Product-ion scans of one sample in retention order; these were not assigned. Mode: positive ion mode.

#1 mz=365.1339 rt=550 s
mz: 80.949; 150.024; 191.127; 259.009; 303.230; 305.141; 309.140; 320.218; 324.312; 338.801; 340.159; 341.976; 363.229; 365.136
intensity: 24; 29; 19; 8; 28; 16; 18; 16; 32; 20; 22; 13; 20; 100

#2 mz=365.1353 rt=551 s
mz: 213.063; 224.103; 241.976; 265.164; 300.898; 322.346; 363.252; 365.135
intensity: 4; 11; 13; 11; 12; 11; 14; 100

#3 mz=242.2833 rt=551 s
mz: 184.894; 242.282
intensity: 19; 100

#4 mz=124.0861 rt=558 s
mz: 102.877; 124.086
intensity: 3; 100

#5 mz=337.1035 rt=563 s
mz: 179.059; 201.950; 279.138; 337.104
intensity: 7; 11; 6; 100

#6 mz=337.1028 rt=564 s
mz: 178.087; 198.863; 221.970; 226.884; 267.152; 269.991; 298.305; 320.285; 321.259; 326.258; 333.892; 335.214; 337.106
intensity: 7; 7; 10; 11; 7; 10; 8; 11; 7; 16; 6; 7; 100

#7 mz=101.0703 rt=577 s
mz: 101.071; 101.093
intensity: 100; 18

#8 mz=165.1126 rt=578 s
mz: 96.919; 148.081; 165.113
intensity: 23; 15; 100

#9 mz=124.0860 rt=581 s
mz: 123.091; 123.965; 124.042; 124.087; 124.126
intensity: 10; 11; 11; 100; 10

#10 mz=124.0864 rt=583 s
mz: 123.090; 123.962; 124.035; 124.088; 124.117
intensity: 10; 12; 13; 100; 9

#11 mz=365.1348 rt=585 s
mz: 80.946; 135.004; 198.069; 198.863; 213.016; 229.004; 243.073; 252.876; 296.865; 331.186; 363.182; 363.243; 363.288; 365.137
intensity: 19; 18; 25; 23; 22; 24; 17; 25; 24; 16; 20; 16; 18; 100

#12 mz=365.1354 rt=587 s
mz: 80.950; 82.943; 196.860; 198.859; 223.055; 223.885; 226.959; 227.109; 227.187; 227.283; 247.123; 320.856; 363.179; 365.138
intensity: 17; 7; 12; 10; 9; 6; 12; 9; 13; 7; 7; 7; 9; 100

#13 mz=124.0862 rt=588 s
mz: 123.093; 123.962; 124.086; 124.141
intensity: 18; 10; 100; 13

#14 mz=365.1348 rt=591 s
mz: 80.948; 113.102; 227.953; 251.159; 305.283; 309.137; 349.325; 363.156; 363.217; 365.138
intensity: 26; 7; 7; 14; 3; 22; 10; 6; 7; 100

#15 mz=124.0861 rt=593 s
mz: 123.092; 123.962; 124.035; 124.087
intensity: 11; 5; 5; 100

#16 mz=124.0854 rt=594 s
mz: 82.064; 124.086
intensity: 5; 100

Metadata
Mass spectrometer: maXis
Run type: blank
Method: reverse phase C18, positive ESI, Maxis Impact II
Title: Lululemon clothes study
